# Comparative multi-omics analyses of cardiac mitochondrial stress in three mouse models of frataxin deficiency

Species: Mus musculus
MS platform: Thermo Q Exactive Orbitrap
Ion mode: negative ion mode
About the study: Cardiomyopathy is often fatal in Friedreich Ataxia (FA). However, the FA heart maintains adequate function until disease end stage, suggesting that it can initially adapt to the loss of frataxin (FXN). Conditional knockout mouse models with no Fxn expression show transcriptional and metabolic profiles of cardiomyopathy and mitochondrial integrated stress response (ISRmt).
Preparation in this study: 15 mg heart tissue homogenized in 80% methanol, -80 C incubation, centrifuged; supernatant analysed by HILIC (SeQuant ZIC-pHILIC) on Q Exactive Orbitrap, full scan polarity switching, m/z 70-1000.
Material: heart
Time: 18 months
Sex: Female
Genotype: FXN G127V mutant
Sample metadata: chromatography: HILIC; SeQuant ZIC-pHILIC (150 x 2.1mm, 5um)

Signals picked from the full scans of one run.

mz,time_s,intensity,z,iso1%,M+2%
137.010,189,1.5e4,-,-,-
303.037,189,1.3e4,-,-,-
197.963,190,3.5e4,-,-,-
254.013,190,2.8e4,-,-,-
177.048,190,2.2e4,-,-,-
132.038,190,1.6e4,-,-,-
151.021,190,1.4e4,-,-,-
257.969,191,7.1e4,-,-,-
230.950,191,1.8e4,-,-,-
112.982,192,2.7e4,-,-,-
204.970,192,1.5e4,-,-,-
389.291,192,1.3e4,-,-,-
125.900,194,1.8e4,-,-,-
194.988,195,3.1e4,-,-,-
337.040,195,2.3e4,-,-,-
128.040,196,1.9e4,-,-,-
202.014,196,1.7e4,-,-,-
296.082,196,1.6e4,-,-,-
119.039,196,1.6e4,-,-,-
191.021,196,1.5e4,-,-,-
112.982,198,2.4e4,-,-,-
202.987,198,1.6e4,-,-,-
132.900,198,1.4e4,-,-,-
112.988,199,7.0e4,-,-,-
125.900,199,1.9e4,-,-,-
110.044,199,1.7e4,-,-,-
96.987,199,1.6e4,-,-,-
178.978,199,1.3e4,-,-,-
109.001,200,3.7e4,-,-,-
135.031,200,2.3e4,-,-,-
150.044,200,2.0e4,-,-,-
205.071,200,1.4e4,-,-,-
336.037,202,1.3e5,-,-,-
149.988,202,8.0e4,-,-,-
116.043,202,1.5e4,-,-,-
116.907,203,4.7e4,-,-,-
172.098,203,4.7e4,-,-,-
174.077,203,1.9e4,-,-,-
151.008,203,1.5e4,-,-,-
162.982,203,1.5e4,-,-,-
274.962,203,1.3e4,-,-,-
137.010,203,1.3e4,-,-,-
303.037,204,1.5e4,-,-,-
166.993,204,1.5e4,-,-,-
201.077,204,1.3e4,-,-,-
118.904,206,3.6e4,-,-,-
235.102,206,3.4e4,-,-,-
119.976,206,1.6e4,-,-,-
338.032,206,1.4e4,-,-,-
235.046,206,1.3e4,-,-,-
149.945,207,3.2e4,-,-,-
210.054,207,3.2e4,-,-,-
162.894,207,1.9e4,-,-,-
160.897,207,1.8e4,-,-,-
116.080,207,1.8e4,-,-,-
148.023,208,1.4e4,-,-,-
239.067,208,1.4e4,-,-,-
121.041,209,1.5e5,-,-,-
155.010,209,1.8e4,-,-,-
205.035,209,1.3e4,-,-,-
100.986,209,1.3e4,-,-,-
204.924,211,1.2e4,-,-,-
220.082,212,2.2e4,-,-,-
195.933,212,1.6e4,-,-,-
100.012,212,1.3e4,-,-,-
119.039,212,1.3e4,-,-,-
246.981,212,1.3e4,-,-,-
242.086,213,1.7e4,-,-,-
209.990,213,1.5e4,-,-,-
176.093,215,3.4e4,-,-,-
131.054,215,1.4e4,-,-,-
277.059,216,1.2e5,-,-,-
149.989,216,8.0e4,-,-,-
193.050,216,1.9e4,-,-,-
177.034,216,1.9e4,-,-,-
128.040,216,1.9e4,-,-,-
151.021,216,1.3e4,-,-,-
208.065,217,5.9e4,-,-,-
150.886,219,1.3e4,-,-,-
301.104,220,8.2e4,-,-,-
304.078,220,6.1e4,-,-,-
279.057,220,3.8e4,-,-,-
157.014,220,1.6e4,-,-,-
110.044,220,1.4e4,-,-,-
177.055,220,1.4e4,-,-,-
138.028,221,2.4e4,-,-,-
119.039,221,1.4e4,-,-,-
150.064,221,1.4e4,-,-,-
154.037,221,1.3e4,-,-,-
83.014,221,1.3e4,-,-,-
183.077,223,1.6e4,-,-,-
278.063,223,1.4e4,-,-,-
174.023,223,1.3e4,-,-,-
241.083,224,1.2e5,-,-,-
121.041,224,5.6e4,-,-,-
209.949,224,1.7e4,-,-,-
98.949,225,6.3e4,-,-,-
109.000,225,4.4e4,-,-,-
100.946,225,2.8e4,-,-,-
235.046,225,1.3e4,-,-,-
186.077,225,1.3e4,-,-,-
154.025,227,4.8e4,-,-,-
149.061,228,1.1e5,-,-,-
106.041,228,1.3e4,-,-,-
109.008,230,3.8e4,-,-,-
177.048,230,2.2e4,-,-,-
128.039,230,1.7e4,-,-,-
119.039,230,1.5e4,-,-,-
152.083,230,1.5e4,-,-,-
151.021,230,1.3e4,-,-,-
112.012,230,1.3e4,-,-,-
211.072,232,4.5e4,-,-,-
121.041,232,4.1e4,-,-,-
150.004,232,1.7e4,-,-,-
140.072,232,1.5e4,-,-,-
170.011,232,1.3e4,-,-,-
156.965,233,1.5e4,-,-,-
112.015,234,3.7e4,-,-,-
112.987,234,3.3e4,-,-,-
202.108,234,1.7e4,-,-,-
173.057,234,1.4e4,-,-,-
237.098,234,1.4e4,-,-,-
121.041,236,3.8e4,-,-,-
206.082,236,1.7e4,-,-,-
173.986,238,1.3e4,-,-,-
155.108,240,1.3e4,-,-,-
206.033,241,3.0e4,-,-,-
149.977,241,1.6e4,-,-,-
195.030,241,1.3e4,-,-,-
431.047,241,1.3e4,-,-,-
248.079,242,2.2e4,-,-,-
132.057,242,1.5e4,-,-,-
187.015,242,1.3e4,-,-,-
177.047,244,2.2e4,-,-,-
308.100,244,2.1e4,-,-,-
128.040,244,1.9e4,-,-,-
217.035,244,1.8e4,-,-,-
152.884,244,1.5e4,-,-,-
232.046,244,1.5e4,-,-,-
246.057,244,1.5e4,-,-,-
151.021,244,1.5e4,-,-,-
183.066,244,1.4e4,-,-,-
112.987,245,2.9e4,-,-,-
236.093,245,1.5e4,-,-,-
106.041,245,1.5e4,-,-,-
151.008,246,1.7e4,-,-,-
138.039,246,1.6e4,-,-,-
225.113,246,1.4e4,-,-,-
212.056,246,1.3e4,-,-,-
213.044,248,3.1e4,-,-,-
92.928,249,6.6e4,-,-,-
187.061,250,1.9e4,-,-,-
147.946,250,1.3e4,-,-,-
204.066,252,2.5e4,-,-,-
119.025,252,1.5e4,-,-,-
168.914,253,1.5e4,-,-,-
112.987,254,2.9e4,-,-,-
132.075,254,2.3e4,-,-,-
107.956,254,1.5e4,-,-,-
128.031,256,1.5e4,-,-,-
198.041,256,1.4e4,-,-,-
148.970,256,1.4e4,-,-,-
202.014,256,1.3e4,-,-,-
151.008,257,1.5e4,-,-,-
83.014,257,1.4e4,-,-,-
177.032,258,3.4e4,-,-,-
150.044,258,1.9e4,-,-,-
136.051,258,1.5e4,-,-,-
82.030,258,1.5e4,-,-,-
119.976,258,1.4e4,-,-,-
136.048,260,1.3e4,-,-,-
277.144,260,1.3e4,-,-,-
119.039,261,1.5e4,-,-,-
157.014,261,1.4e4,-,-,-
264.109,261,1.4e4,-,-,-
174.077,262,5.4e4,-,-,-
177.048,262,2.1e4,-,-,-
112.056,262,1.8e4,-,-,-
204.924,262,1.3e4,-,-,-
165.055,264,4.9e4,-,-,-
253.093,264,1.4e4,-,-,-
138.067,264,1.3e4,-,-,-
395.089,264,1.3e4,-,-,-
239.067,265,1.4e4,-,-,-
220.082,266,2.9e4,-,-,-
144.981,266,1.9e4,-,-,-
112.048,266,1.7e4,-,-,-
431.047,266,1.4e4,-,-,-
160.999,266,1.3e4,-,-,-
228.064,268,1.7e4,-,-,-
109.009,268,1.6e4,-,-,-
106.041,268,1.5e4,-,-,-
160.040,269,6.7e4,-,-,-
127.034,270,1.3e4,-,-,-
151.008,272,1.4e4,-,-,-
127.897,272,1.2e4,-,-,-
172.098,273,5.0e4,-,-,-
204.981,273,2.5e4,-,-,-
125.900,273,2.4e4,-,-,-
146.908,273,2.0e4,-,-,-
173.035,273,1.3e4,-,-,-
147.946,274,2.0e4,-,-,-
261.134,274,1.8e4,-,-,-
166.062,274,1.3e4,-,-,-
154.034,274,1.3e4,-,-,-
121.041,276,3.2e4,-,-,-
122.072,278,4.2e4,-,-,-
148.999,278,1.4e4,-,-,-
219.014,278,1.3e4,-,-,-
287.088,280,1.1e5,-,-,-
186.041,280,1.7e4,-,-,-
290.063,281,9.5e4,-,-,-
265.041,281,7.7e4,-,-,-
183.066,281,2.3e4,-,-,-
168.914,281,1.4e4,-,-,-
174.019,281,1.3e4,-,-,-
119.976,283,1.6e4,-,-,-
168.978,283,1.6e4,-,-,-
100.012,283,1.3e4,-,-,-
149.947,285,1.8e4,-,-,-
120.066,285,1.7e4,-,-,-
206.033,285,1.6e4,-,-,-
200.051,286,4.3e4,-,-,-
109.001,286,4.0e4,-,-,-
125.900,286,2.1e4,-,-,-
208.054,286,1.4e4,-,-,-
149.977,286,1.3e4,-,-,-
125.061,286,1.3e4,-,-,-
222.098,287,8.7e4,-,-,-
192.088,287,3.8e4,-,-,-
193.023,287,1.8e4,-,-,-
225.073,287,1.6e4,-,-,-
160.999,287,1.5e4,-,-,-
198.054,290,1.2e5,-,-,-
205.071,290,1.5e4,-,-,-
197.808,290,1.3e4,-,-,-
150.948,291,2.2e4,-,-,-
167.837,291,2.1e4,-,-,-
169.834,291,2.1e4,-,-,-
213.067,291,1.9e4,-,-,-
147.066,291,1.6e4,-,-,-
132.868,291,1.6e4,-,-,-
198.077,291,1.5e4,-,-,-
151.021,291,1.4e4,-,-,-
159.085,293,1.6e4,-,-,-
110.044,293,1.3e4,-,-,-
174.829,294,1.7e4,-,-,-
157.033,294,1.4e4,-,-,-
150.044,295,1.5e4,-,-,-
164.046,295,1.5e4,-,-,-
132.057,295,1.4e4,-,-,-
174.019,295,1.3e4,-,-,-
168.836,297,5.1e4,-,-,-
172.830,297,3.7e4,-,-,-
199.097,297,1.4e4,-,-,-
136.051,297,1.3e4,-,-,-
170.833,298,7.2e4,-,-,-
269.081,298,2.2e4,-,-,-
303.037,298,1.9e4,-,-,-
322.003,298,1.6e4,-,-,-
264.044,299,9.2e4,-,-,-
138.031,299,3.9e4,-,-,-
266.041,299,3.3e4,-,-,-
238.087,299,3.3e4,-,-,-
220.065,299,2.6e4,-,-,-
125.900,299,1.7e4,-,-,-
118.030,299,1.5e4,-,-,-
349.021,299,1.3e4,-,-,-
291.063,300,9.8e4,-,-,-
435.160,300,4.6e4,-,-,-
413.178,300,4.6e4,-,-,-
128.018,300,2.5e4,-,-,-
207.085,300,2.0e4,-,-,-
117.075,300,1.4e4,-,-,-
79.957,300,1.4e4,-,-,-
109.001,302,4.0e4,-,-,-
290.068,302,2.6e4,-,-,-
151.008,302,1.7e4,-,-,-
324.000,302,1.3e4,-,-,-
246.078,303,3.3e4,-,-,-
288.089,304,7.0e4,-,-,-
364.075,304,2.0e4,-,-,-
141.092,304,1.6e4,-,-,-
346.047,304,1.5e4,-,-,-
348.097,304,1.4e4,-,-,-
106.041,304,1.4e4,-,-,-
370.091,304,1.2e4,-,-,-
112.056,306,1.7e4,-,-,-
197.022,306,1.7e4,-,-,-
119.039,306,1.6e4,-,-,-
200.056,306,1.6e4,-,-,-
189.040,306,1.4e4,-,-,-
301.056,307,1.5e4,-,-,-
107.956,307,1.3e4,-,-,-
112.048,307,1.3e4,-,-,-
149.989,308,6.4e4,-,-,-
267.066,308,2.1e4,-,-,-
166.994,308,1.5e4,-,-,-
109.001,309,3.2e4,-,-,-
109.010,309,1.9e4,-,-,-
125.900,309,1.9e4,-,-,-
192.103,309,1.7e4,-,-,-
226.049,309,1.6e4,-,-,-
162.982,309,1.5e4,-,-,-
160.999,309,1.4e4,-,-,-
119.031,309,1.3e4,-,-,-
473.182,311,3.1e4,-,-,-
198.077,311,1.3e4,-,-,-
125.061,311,1.3e4,-,-,-
188.002,312,1.0e5,-,-,-
188.093,312,1.8e4,-,-,-
125.044,312,1.5e4,-,-,-
159.041,312,1.5e4,-,-,-
132.038,312,1.4e4,-,-,-
209.045,313,6.7e4,-,-,-
256.996,313,1.7e4,-,-,-
157.014,313,1.5e4,-,-,-
290.161,313,1.4e4,-,-,-
116.043,313,1.4e4,-,-,-
222.937,313,1.3e4,-,-,-
149.028,315,1.8e4,-,-,-
158.118,316,6.2e4,-,-,-
121.041,317,3.1e4,-,-,-
134.040,317,2.9e4,-,-,-
125.900,317,2.7e4,-,-,-
190.054,318,7.2e4,-,-,-
326.045,318,1.9e4,-,-,-
141.011,318,1.5e4,-,-,-
131.054,318,1.3e4,-,-,-
267.086,320,4.7e4,-,-,-
152.986,320,3.2e4,-,-,-
263.012,320,2.2e4,-,-,-
187.015,320,1.4e4,-,-,-
302.052,321,2.9e4,-,-,-
125.900,321,2.1e4,-,-,-
101.981,321,1.8e4,-,-,-
406.051,321,1.6e4,-,-,-
302.043,321,1.4e4,-,-,-
368.058,321,1.4e4,-,-,-
75.518,321,1.3e4,-,-,-
135.044,322,1.4e5,-,-,-
348.092,322,1.2e5,1,13,-
156.991,322,8.0e4,-,-,-
118.969,322,6.8e4,-,-,-
408.113,322,6.4e4,-,-,-
219.977,322,4.8e4,-,-,-
324.048,322,4.6e4,-,-,-
81.529,322,3.7e4,-,-,-
430.095,322,3.6e4,-,-,-
178.978,322,2.8e4,-,-,-
260.054,322,2.5e4,-,-,-
112.988,322,2.3e4,-,-,-
305.060,322,2.3e4,-,-,-
424.078,322,2.2e4,-,-,-
204.970,322,1.9e4,-,-,-
168.914,322,1.9e4,-,-,-
166.025,322,1.9e4,-,-,-
124.015,322,1.6e4,-,-,-
138.039,322,1.6e4,-,-,-
223.020,323,9.9e4,-,-,-
143.991,323,9.2e4,1,19,-
392.088,323,5.5e4,-,-,-
445.147,323,5.1e4,-,-,-
107.036,323,3.4e4,-,-,-
309.096,323,3.0e4,-,-,-
267.108,323,2.7e4,-,-,-
380.083,323,2.7e4,-,-,-
126.987,323,2.0e4,-,-,-
246.057,323,1.6e4,-,-,-
189.040,323,1.3e4,-,-,-
408.101,324,7.0e4,1,43,-
201.113,324,4.7e4,-,-,-
246.981,324,2.7e4,-,-,-
137.967,324,2.4e4,-,-,-
361.114,324,2.1e4,-,-,-
366.014,324,2.1e4,-,-,-
364.066,324,1.8e4,-,-,-
541.172,324,1.7e4,-,-,-
329.064,324,1.6e4,-,-,-
326.142,324,1.5e4,-,-,-
198.041,324,1.4e4,-,-,-
127.034,324,1.3e4,-,-,-
134.042,326,4.8e4,-,-,-
326.084,326,3.0e4,-,-,-
185.057,326,1.6e4,-,-,-
106.041,326,1.5e4,-,-,-
198.077,327,1.6e4,-,-,-
326.262,327,1.4e4,-,-,-
490.103,328,2.5e4,-,-,-
125.900,328,2.4e4,-,-,-
229.039,328,2.1e4,-,-,-
194.013,328,1.9e4,-,-,-
135.056,328,1.4e4,-,-,-
269.212,328,1.3e4,-,-,-
258.984,329,2.5e4,-,-,-
198.975,329,2.4e4,-,-,-
195.933,329,2.4e4,-,-,-
150.001,331,8.4e4,-,-,-
134.043,331,2.5e4,-,-,-
177.047,331,1.9e4,-,-,-
